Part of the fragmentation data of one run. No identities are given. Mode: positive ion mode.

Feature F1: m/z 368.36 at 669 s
m/z	Height
91.91	86
163.62	91
168.77	104
237.14	84
242.23	87
243.04	87
282.32	999
283.32	310
283.35	87
308.33	192
326.34	511
327.34	326
368.35	932
368.42	545

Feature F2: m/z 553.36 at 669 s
m/z	Height
158.96	101
226.95	133
441.22	158
455.31	104
463.79	95
497.28	999
498.28	351
508.54	503
509.54	140
550.63	270
551.36	135
551.64	287
551.70	139
553.38	351

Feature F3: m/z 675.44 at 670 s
m/z	Height
158.96	96
226.95	259
270.98	115
430.91	111
472.90	138
498.90	98
508.13	106
603.41	98
609.04	102
641.97	94
671.41	100
671.45	104
671.95	119
675.42	999

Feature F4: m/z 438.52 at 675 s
m/z	Height
64.90	54
184.89	62
186.22	53
197.07	56
232.91	58
295.52	52
360.21	64
360.96	53
371.16	104
407.22	66
408.22	70
426.47	53
436.83	56
438.50	999

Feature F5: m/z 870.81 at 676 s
m/z	Height
158.96	265
190.98	120
226.95	999
362.92	136
430.91	259
498.90	140
566.88	293
611.29	155
634.87	165
702.86	140
770.85	142
832.30	124
867.57	162
868.52	227

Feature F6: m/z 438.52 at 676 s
m/z	Height
180.06	38
200.36	32
221.86	41
229.23	36
306.17	43
323.57	37
339.20	36
369.23	39
371.16	174
372.17	49
373.17	37
377.35	33
438.20	37
438.50	999

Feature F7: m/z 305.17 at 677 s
m/z	Height
118.68	58
196.68	78
215.36	62
235.13	75
239.56	97
247.13	70
303.14	119
305.16	999
305.22	58
305.24	58

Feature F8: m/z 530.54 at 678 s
m/z	Height
158.96	51
226.95	388
256.87	32
284.27	29
325.06	31
363.93	29
391.22	29
424.79	30
430.91	41
528.54	47
530.32	34
530.38	46
530.53	999
530.65	55

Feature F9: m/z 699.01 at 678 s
m/z	Height
196.75	83
226.95	999
295.01	91
311.30	131
362.94	236
430.91	729
498.90	114
499.90	108
524.80	75
542.35	81
566.89	307
634.88	164
669.41	72
698.98	645

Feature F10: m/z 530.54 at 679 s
m/z	Height
135.05	44
226.95	433
294.95	47
362.93	75
430.92	54
465.37	42
495.35	37
522.60	84
528.02	36
528.55	78
530.32	58
530.38	49
530.47	40
530.53	999

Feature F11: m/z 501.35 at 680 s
m/z	Height
90.98	139
109.41	104
158.96	160
226.95	999
227.95	98
252.87	113
294.94	94
320.86	188
324.47	127
362.92	307
376.29	92
388.85	113
499.36	139
501.34	152

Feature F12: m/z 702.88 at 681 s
m/z	Height
158.97	426
226.95	881
294.94	195
362.93	344
430.92	999
431.91	189
498.91	197
566.89	191
634.87	141
669.46	170
698.99	357
699.49	237
699.99	166
702.87	153

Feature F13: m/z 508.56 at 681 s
m/z	Height
226.95	43
232.13	38
284.30	69
371.16	42
376.01	39
439.15	61
469.33	50
493.58	34
505.33	39
505.43	41
506.53	58
508.32	49
508.55	999
508.58	522

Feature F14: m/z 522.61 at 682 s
m/z	Height
110.05	11
184.89	16
227.99	10
270.32	36
271.33	13
320.88	14
388.85	12
479.00	10
489.31	10
520.32	10
520.58	11
522.41	10
522.60	999
522.79	11

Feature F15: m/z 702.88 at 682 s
m/z	Height
158.97	378
226.95	875
263.14	78
306.07	86
346.16	89
362.93	487
363.92	82
430.92	999
498.90	199
566.88	165
698.99	260
699.49	312
699.99	145
700.50	94

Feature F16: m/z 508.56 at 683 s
m/z	Height
252.88	52
254.28	51
256.27	93
282.32	59
284.29	94
285.30	55
371.16	91
441.17	51
441.30	50
458.15	51
506.40	60
508.55	999
508.58	685
508.84	57

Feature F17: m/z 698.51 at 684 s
m/z	Height
226.95	240
294.94	30
297.00	21
362.92	73
430.91	141
430.97	22
498.90	55
566.89	120
695.46	38
696.01	22
696.51	57
696.66	26
698.48	999
698.55	39

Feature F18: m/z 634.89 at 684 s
m/z	Height
158.96	591
226.95	999
227.95	159
228.96	97
230.93	93
294.93	151
362.92	571
372.22	121
430.91	745
431.91	139
498.90	290
598.91	93
620.59	107
634.72	105

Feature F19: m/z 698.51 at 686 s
m/z	Height
158.96	53
226.95	371
227.95	41
272.71	44
311.30	60
362.92	100
363.92	40
430.91	210
498.91	73
566.89	110
586.02	42
634.87	86
656.86	51
698.48	999

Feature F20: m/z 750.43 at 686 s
m/z	Height
226.95	77
584.56	29
617.09	30
693.35	69
694.35	33
709.38	999
709.48	42
710.38	410
711.37	414
712.38	164
746.84	43
746.90	28
747.80	28
747.85	73

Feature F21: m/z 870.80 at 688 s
m/z	Height
158.97	261
226.95	999
228.97	109
288.89	124
294.94	126
362.93	352
404.92	126
430.91	235
498.90	284
566.88	261
634.88	199
867.51	142
867.56	215
867.73	137

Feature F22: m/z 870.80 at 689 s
m/z	Height
158.96	289
226.95	999
294.94	166
362.92	321
420.90	146
430.91	310
430.95	121
463.88	123
557.09	116
566.89	116
634.88	170
702.87	146
867.54	215
868.52	114

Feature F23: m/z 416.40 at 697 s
m/z	Height
148.93	89
195.06	84
211.98	86
273.11	93
331.19	104
347.18	84
353.50	116
373.16	104
392.18	102
413.36	93
414.26	143
414.38	114
416.27	98
416.38	999

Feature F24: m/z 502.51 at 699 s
m/z	Height
110.59	21
158.96	39
226.95	118
227.95	25
242.94	20
295.94	26
320.86	40
322.89	21
362.93	29
500.27	29
500.36	26
500.52	74
502.34	29
502.50	999

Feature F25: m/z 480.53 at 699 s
m/z	Height
64.95	33
130.12	28
202.88	33
228.23	68
256.27	184
258.27	43
313.32	34
327.27	30
340.36	33
375.23	27
375.28	27
463.53	27
478.45	27
480.51	999

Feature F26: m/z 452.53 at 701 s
m/z	Height
145.75	75
202.16	61
226.95	163
254.60	73
278.18	68
282.32	59
294.94	80
317.90	66
386.17	64
399.74	64
414.36	76
436.49	51
450.25	70
452.52	999

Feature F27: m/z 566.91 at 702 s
m/z	Height
158.96	370
210.43	64
226.95	849
228.96	75
284.30	65
294.94	243
333.57	66
362.92	999
363.93	145
430.91	560
431.91	104
498.91	95
566.59	65
567.29	70

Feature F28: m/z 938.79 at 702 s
m/z	Height
48.04	135
158.97	269
226.95	999
362.93	238
430.92	355
498.89	174
498.94	115
504.24	104
522.59	108
570.93	119
606.28	143
681.01	112
702.86	112
906.83	139

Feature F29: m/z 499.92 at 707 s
m/z	Height
158.96	97
162.95	50
175.33	44
177.13	49
226.95	999
227.96	55
294.94	88
329.30	45
362.93	240
363.97	44
430.91	80
496.56	44
496.59	119
497.58	54

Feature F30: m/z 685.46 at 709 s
m/z	Height
144.93	8
149.05	7
158.96	14
216.92	10
226.95	36
389.92	7
430.91	14
576.18	7
582.10	7
621.46	7
664.46	9
665.19	7
685.44	999
685.64	8

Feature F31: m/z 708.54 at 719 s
m/z	Height
158.97	174
226.95	175
363.16	139
430.92	115
439.21	144
495.27	999
496.27	312
551.33	602
552.33	103
608.40	189
663.45	383
664.45	180
705.47	195
708.51	638

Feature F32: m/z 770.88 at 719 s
m/z	Height
89.95	71
91.98	83
100.34	81
158.96	341
213.25	73
226.95	999
294.94	147
301.22	75
362.93	211
430.91	573
498.90	462
566.89	180
634.87	304
702.86	120

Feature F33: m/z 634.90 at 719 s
m/z	Height
69.93	96
118.76	123
154.14	103
158.96	603
226.83	96
226.95	999
227.95	121
227.97	116
299.13	103
359.16	99
362.93	694
430.91	621
431.92	96
498.90	276

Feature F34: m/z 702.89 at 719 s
m/z	Height
158.96	270
226.95	999
294.94	209
362.93	283
363.93	81
371.16	79
430.91	846
431.92	106
432.91	77
439.20	95
498.90	230
556.89	77
566.88	201
635.87	84

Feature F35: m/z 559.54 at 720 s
m/z	Height
121.01	47
144.07	61
158.96	48
216.92	51
353.43	73
375.69	57
420.88	99
422.88	51
445.96	53
516.51	75
524.86	61
556.53	54
559.38	226
559.52	999

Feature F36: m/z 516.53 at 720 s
m/z	Height
47.02	82
104.92	86
158.96	118
199.09	116
226.95	192
237.11	96
293.19	100
304.86	92
313.16	82
399.00	100
470.18	86
514.53	148
514.57	124
516.51	999

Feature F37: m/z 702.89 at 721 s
m/z	Height
158.97	273
226.95	999
227.95	93
294.94	158
362.93	466
363.93	93
430.91	814
431.92	93
495.26	91
498.90	450
551.35	92
566.89	273
634.88	137
700.48	102

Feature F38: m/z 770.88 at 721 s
m/z	Height
158.96	324
226.95	999
243.18	89
362.93	399
430.91	635
498.90	279
500.90	129
566.89	233
568.87	116
625.52	89
634.88	206
635.90	100
702.86	120
770.85	116

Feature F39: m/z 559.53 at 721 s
m/z	Height
182.41	52
200.95	40
226.95	43
265.49	42
286.91	44
352.90	55
454.24	42
503.80	51
517.51	52
518.52	47
524.86	40
557.52	51
559.38	165
559.51	999

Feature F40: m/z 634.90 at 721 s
m/z	Height
112.99	79
158.96	512
159.97	82
226.95	999
227.95	77
254.08	77
295.95	84
362.92	764
430.91	723
431.91	102
488.97	93
498.90	214
566.88	81
634.62	95

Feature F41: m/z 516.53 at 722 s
m/z	Height
158.97	79
226.95	182
232.12	93
311.94	107
312.91	79
315.06	98
352.90	96
378.90	84
447.92	84
514.26	79
514.42	105
516.43	84
516.51	999
516.75	84

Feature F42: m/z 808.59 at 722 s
m/z	Height
61.55	88
121.19	79
135.01	72
146.12	999
147.12	163
158.96	153
226.95	316
289.04	70
294.95	95
301.17	117
362.92	99
430.92	79
634.87	105
808.55	99

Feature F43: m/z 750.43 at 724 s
m/z	Height
226.95	374
362.92	179
429.43	106
653.32	95
685.43	186
686.43	109
687.43	124
709.38	986
710.38	593
711.38	999
712.38	331
713.40	120
746.85	188
747.84	256

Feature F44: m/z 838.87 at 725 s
m/z	Height
158.96	185
175.12	89
226.95	999
242.93	107
294.94	133
362.93	222
430.91	537
498.90	228
566.89	581
634.88	281
702.86	659
704.86	114
770.85	192
838.56	89

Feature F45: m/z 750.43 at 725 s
m/z	Height
83.81	73
226.95	271
242.25	80
532.86	83
693.35	97
709.38	999
710.38	432
711.38	399
712.39	202
746.84	144
747.84	77
747.92	88
750.43	76
750.53	91

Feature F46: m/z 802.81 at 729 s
m/z	Height
101.51	141
140.11	108
146.12	122
158.96	300
216.92	110
226.95	999
227.96	130
242.93	130
362.92	305
430.91	444
498.90	117
566.89	243
634.88	168
702.85	197

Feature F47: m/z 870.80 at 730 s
m/z	Height
158.96	515
226.95	999
362.92	245
390.98	94
430.91	204
524.85	96
537.92	97
566.89	127
702.85	101
760.58	94
838.85	103
866.91	92
867.56	99
867.78	112

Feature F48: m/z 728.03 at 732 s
m/z	Height
135.09	28
226.95	36
227.97	26
239.21	28
294.95	32
362.92	62
684.61	24
685.43	999
686.44	416
687.44	134
688.44	27
703.44	23
725.69	31
728.00	118

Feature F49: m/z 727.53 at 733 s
m/z	Height
158.96	39
226.95	37
414.86	21
430.91	30
592.83	29
682.09	22
685.44	999
686.44	394
686.53	22
687.44	85
688.44	29
727.51	102

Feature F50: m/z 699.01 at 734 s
m/z	Height
198.85	66
226.95	999
280.25	96
294.94	114
311.29	149
344.56	87
362.93	257
379.92	68
430.92	901
498.90	176
521.07	68
566.89	387
696.66	93
699.00	164

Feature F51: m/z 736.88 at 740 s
m/z	Height
46.23	99
158.96	249
226.95	999
227.95	190
264.93	103
362.92	241
375.32	103
396.90	99
430.92	537
431.92	101
439.15	101
498.90	124
499.90	103
634.88	142

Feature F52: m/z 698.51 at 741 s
m/z	Height
158.96	202
216.81	97
226.95	999
227.95	99
362.92	156
391.21	86
430.91	703
488.81	87
498.89	185
499.90	108
566.88	655
634.87	260
696.66	118
698.49	275

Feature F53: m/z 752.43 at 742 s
m/z	Height
226.95	313
323.35	102
362.92	153
424.27	113
508.42	107
593.66	98
621.45	140
685.44	136
709.38	999
710.38	566
711.38	493
712.38	251
715.90	96
749.51	105

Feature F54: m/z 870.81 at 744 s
m/z	Height
94.07	113
125.10	107
158.96	196
226.95	999
243.94	111
362.92	309
420.88	101
430.92	228
456.84	103
498.91	161
566.89	557
634.87	133
669.04	113
870.67	153

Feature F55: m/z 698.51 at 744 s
m/z	Height
158.96	155
226.95	999
294.94	119
311.30	95
320.87	73
362.93	141
430.91	344
498.90	123
566.89	339
634.87	238
654.32	93
655.32	90
695.47	71
698.48	127

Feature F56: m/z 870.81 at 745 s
m/z	Height
158.96	237
216.92	153
226.95	999
228.96	165
242.92	172
362.92	371
430.91	704
431.92	251
432.92	199
499.91	237
566.88	502
634.87	182
702.86	314
868.68	212

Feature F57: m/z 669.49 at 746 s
m/z	Height
135.60	124
158.96	271
161.97	93
226.95	999
227.95	107
233.15	120
280.97	101
283.32	99
294.94	168
362.92	460
420.88	93
430.91	350
531.01	95
669.47	466

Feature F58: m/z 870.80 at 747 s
m/z	Height
158.96	128
168.59	128
226.95	999
265.96	95
352.93	122
362.93	266
363.93	103
430.91	390
498.90	97
566.89	340
570.86	101
634.88	210
702.86	322
770.85	138

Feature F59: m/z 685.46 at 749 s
m/z	Height
136.11	31
142.94	32
151.09	30
186.96	36
226.95	72
242.92	33
362.93	31
401.93	34
430.91	65
616.03	32
621.44	40
682.37	38
683.44	71
685.43	999

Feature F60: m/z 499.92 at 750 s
m/z	Height
122.92	49
158.96	296
226.95	999
228.96	64
250.20	46
252.88	50
292.97	45
294.94	88
295.93	50
362.93	258
363.93	56
430.91	78
464.24	55
496.58	50

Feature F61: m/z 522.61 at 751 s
m/z	Height
184.89	9
226.96	18
270.32	53
271.32	21
362.94	11
384.20	8
424.79	7
430.94	8
489.31	7
520.60	8
522.39	8
522.53	11
522.61	999
522.70	12

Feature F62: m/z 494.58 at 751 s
m/z	Height
82.53	20
124.90	21
158.97	62
159.00	21
226.96	168
294.95	44
316.17	21
362.94	82
430.93	36
492.56	29
494.39	22
494.47	24
494.58	999
494.71	21

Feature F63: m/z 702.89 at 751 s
m/z	Height
51.10	62
158.97	346
226.96	999
294.95	77
298.93	57
362.94	327
372.20	55
430.93	920
431.93	71
498.92	152
499.89	58
566.90	213
634.90	169
699.01	87

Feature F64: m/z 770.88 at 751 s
m/z	Height
157.62	68
158.97	337
226.96	999
227.96	111
294.95	88
362.94	247
363.94	98
430.93	362
431.93	95
498.92	387
499.91	68
566.90	359
634.90	272
635.90	128

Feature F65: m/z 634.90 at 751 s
m/z	Height
70.48	64
158.97	460
226.96	999
294.95	135
362.94	849
363.94	82
364.95	86
430.93	663
431.93	75
482.55	63
498.91	179
499.91	71
566.90	108
598.40	75

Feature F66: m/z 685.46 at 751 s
m/z	Height
115.12	68
139.08	66
184.94	68
226.96	216
226.98	72
242.93	66
388.88	69
556.86	65
566.92	65
570.87	65
603.56	66
666.38	77
685.24	74
685.45	999

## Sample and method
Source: Cyanobacteria
Instrument: maXis
Preparation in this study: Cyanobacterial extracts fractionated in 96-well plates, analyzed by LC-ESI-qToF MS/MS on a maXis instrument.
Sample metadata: method: LC-ESI-qToF MS/MS, maXis
Title: Cyanobacteria
Repository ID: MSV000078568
